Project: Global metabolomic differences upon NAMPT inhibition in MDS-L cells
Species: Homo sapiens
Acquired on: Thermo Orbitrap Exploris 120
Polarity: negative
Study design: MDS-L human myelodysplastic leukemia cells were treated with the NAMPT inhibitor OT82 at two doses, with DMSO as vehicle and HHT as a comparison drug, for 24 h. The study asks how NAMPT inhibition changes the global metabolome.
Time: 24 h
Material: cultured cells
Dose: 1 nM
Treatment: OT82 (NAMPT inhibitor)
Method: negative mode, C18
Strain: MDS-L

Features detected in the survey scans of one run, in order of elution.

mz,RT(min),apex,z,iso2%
160.911,2.57,3.2e4,-,-
182.989,2.57,3.1e4,-,-
82.954,2.57,2.7e5,-,-
256.846,2.57,6.4e4,-,-
789.548,2.57,4.0e4,-,-
243.160,2.57,3.7e4,-,-
247.082,2.57,3.5e4,-,-
701.540,2.57,3.1e4,-,-
313.129,2.57,2.9e4,-,-
211.060,2.57,2.9e4,-,-
535.348,2.57,2.8e4,-,-
325.079,2.58,8.0e4,-,-
385.100,2.58,5.0e4,-,-
227.074,2.58,4.9e4,-,-
333.156,2.58,3.3e4,-,-
225.796,2.58,3.3e4,-,-
136.991,2.58,3.5e4,-,-
93.021,2.59,1.7e5,-,-
185.045,2.59,3.6e4,-,-
83.050,2.59,3.4e4,-,-
128.933,2.59,3.3e4,-,-
137.987,2.59,3.1e4,-,-
678.297,2.59,1.1e5,-,-
678.450,2.59,4.4e4,-,-
275.114,2.59,3.1e4,-,-
445.336,2.59,3.1e4,-,-
251.202,2.60,9.3e4,-,-
315.109,2.60,3.8e4,-,-
211.134,2.60,3.7e4,-,-
513.355,2.60,3.5e4,-,-
187.098,2.60,1.1e5,-,-
657.529,2.60,8.8e4,1,-
367.270,2.60,7.9e4,-,-
126.936,2.60,5.8e4,-,-
103.957,2.60,4.7e4,-,-
180.957,2.60,4.6e4,-,-
117.020,2.60,3.4e4,-,-
201.041,2.60,3.2e4,-,-
79.018,2.60,4.8e4,-,-
679.547,2.60,2.9e4,-,-
121.030,2.61,1.3e5,-,-
95.952,2.61,5.7e4,-,-
569.497,2.61,5.0e4,-,-
157.872,2.61,4.1e4,-,-
158.082,2.61,3.7e4,-,-
136.893,2.61,3.6e4,-,-
234.976,2.61,3.4e4,-,-
73.030,2.61,3.3e4,-,-
215.129,2.61,3.2e4,-,-
331.176,2.61,3.2e4,-,-
613.326,2.61,2.7e4,-,-
239.202,2.61,1.2e5,-,-
317.124,2.61,5.2e4,-,-
128.942,2.61,5.1e4,-,-
285.134,2.61,4.6e4,-,-
678.552,2.61,4.5e4,-,-
612.331,2.61,3.9e4,-,-
146.908,2.61,3.2e4,-,-
220.968,2.61,3.0e4,-,-
225.796,2.61,3.0e4,-,-
285.244,2.62,1.7e5,1,-
171.832,2.62,4.4e4,-,-
701.539,2.62,3.9e4,-,-
249.078,2.62,3.5e4,-,-
116.906,2.62,3.0e4,-,-
239.060,2.62,4.4e4,-,-
535.349,2.62,3.9e4,-,-
323.090,2.62,3.1e4,-,-
408.312,2.62,2.8e4,-,-
510.263,2.63,3.3e4,-,-
147.019,2.63,5.0e4,-,-
243.160,2.63,4.2e4,-,-
211.988,2.63,3.5e4,-,-
355.286,2.63,3.3e4,-,-
654.461,2.63,2.9e4,-,-
143.021,2.63,2.9e4,-,-
408.269,2.64,7.8e4,-,-
299.259,2.64,7.3e4,-,-
153.869,2.64,5.5e4,-,-
595.371,2.64,4.0e4,-,-
876.506,2.64,3.9e4,-,-
329.161,2.64,3.8e4,-,-
343.140,2.64,3.2e4,-,-
182.989,2.64,3.1e4,-,-
512.290,2.64,2.9e4,-,-
241.217,2.64,1.8e5,-,-
243.087,2.64,9.4e4,-,-
571.513,2.64,7.5e4,-,-
289.129,2.64,6.5e4,-,-
257.140,2.64,4.7e4,-,-
779.571,2.64,4.6e4,-,-
130.931,2.64,4.1e4,-,-
210.044,2.64,3.7e4,-,-
327.254,2.64,3.4e4,-,-
320.190,2.64,3.1e4,-,-
542.301,2.64,3.0e4,-,-
155.866,2.64,2.9e4,-,-
552.365,2.64,2.8e4,-,-
421.148,2.64,2.8e4,-,-
487.268,2.64,3.4e4,-,-
71.014,2.65,4.2e4,-,-
527.199,2.65,3.7e4,-,-
225.113,2.65,3.2e4,-,-
129.976,2.65,3.0e4,-,-
445.336,2.65,2.7e4,-,-
392.284,2.65,2.7e4,-,-
143.991,2.65,1.7e5,-,-
538.377,2.65,4.8e4,-,-
287.150,2.65,4.0e4,-,-
201.040,2.65,3.6e4,-,-
804.576,2.65,3.5e4,-,-
571.326,2.65,3.3e4,-,-
417.211,2.65,3.1e4,-,-
285.207,2.65,2.8e4,-,-
248.973,2.66,5.8e4,-,-
139.945,2.66,3.6e4,-,-
112.999,2.66,2.7e4,-,-
245.067,2.66,6.2e4,-,-
618.485,2.66,4.5e4,-,-
98.025,2.66,4.1e4,-,-
369.268,2.66,3.3e4,-,-
313.175,2.66,3.2e4,-,-
143.108,2.66,2.9e4,-,-
173.082,2.67,9.1e4,-,-
169.087,2.67,4.1e4,-,-
345.155,2.67,3.8e4,-,-
249.153,2.67,3.2e4,-,-
495.318,2.67,3.2e4,-,-
156.945,2.67,2.2e5,-,-
121.030,2.67,1.0e5,-,-
393.313,2.67,5.2e4,-,-
793.579,2.67,5.0e4,-,-
515.282,2.67,3.8e4,-,-
393.296,2.68,9.1e4,-,-
241.072,2.68,8.9e4,-,-
536.406,2.68,5.6e4,-,-
760.513,2.68,4.9e4,-,-
678.552,2.68,4.8e4,-,-
711.981,2.68,3.9e4,-,-
211.061,2.68,3.8e4,-,-
249.078,2.68,3.1e4,-,-
155.071,2.68,4.1e4,-,-
125.061,2.68,3.9e4,-,-
698.974,2.68,3.2e4,-,-
723.516,2.69,6.2e4,-,-
633.528,2.69,1.3e5,1,-
126.905,2.69,5.7e4,-,-
321.210,2.69,4.9e4,-,-
185.045,2.69,4.8e4,-,-
160.911,2.69,4.2e4,-,-
134.047,2.69,4.0e4,-,-
773.533,2.69,3.6e4,-,-
119.024,2.69,3.3e4,-,-
616.356,2.69,3.0e4,-,-
146.908,2.69,2.9e4,-,-
429.213,2.69,8.0e4,-,-
117.020,2.69,4.5e4,-,-
385.236,2.69,3.5e4,-,-
837.543,2.69,3.5e4,-,-
647.306,2.69,3.4e4,-,-
237.099,2.69,3.3e4,-,-
112.923,2.69,3.0e4,-,-
309.205,2.70,1.7e5,1,-
635.475,2.70,8.2e4,1,-
68.014,2.70,7.8e4,-,-
121.944,2.70,4.1e4,-,-
122.025,2.70,4.1e4,-,-
79.030,2.70,3.5e4,-,-
295.189,2.70,3.5e4,-,-
99.926,2.70,2.9e5,-,-
701.594,2.70,1.8e5,1,-
323.190,2.70,1.0e5,-,-
116.943,2.70,4.9e4,-,-
199.170,2.70,4.4e4,-,-
285.134,2.70,3.9e4,-,-
538.387,2.70,3.4e4,-,-
130.957,2.70,3.1e4,-,-
222.125,2.70,3.0e4,-,-
429.108,2.71,1.7e5,-,-
97.066,2.71,1.2e5,-,-
199.061,2.71,8.6e4,-,-
459.351,2.71,7.6e4,-,-
299.259,2.71,7.1e4,-,-
128.933,2.71,5.7e4,-,-
465.084,2.71,4.7e4,-,-
96.009,2.71,4.7e4,-,-
141.924,2.71,4.6e4,-,-
189.077,2.71,4.2e4,-,-
95.025,2.71,3.6e4,-,-
116.951,2.71,2.8e4,-,-
162.866,2.71,2.8e4,-,-
377.299,2.71,1.2e5,-,-
185.045,2.71,6.6e4,-,-
289.093,2.71,3.8e4,-,-
247.082,2.71,3.7e4,-,-
687.578,2.71,3.6e4,-,-
313.129,2.71,3.3e4,-,-
157.872,2.72,5.0e4,-,-
85.004,2.72,4.8e4,-,-
285.098,2.72,4.7e4,-,-
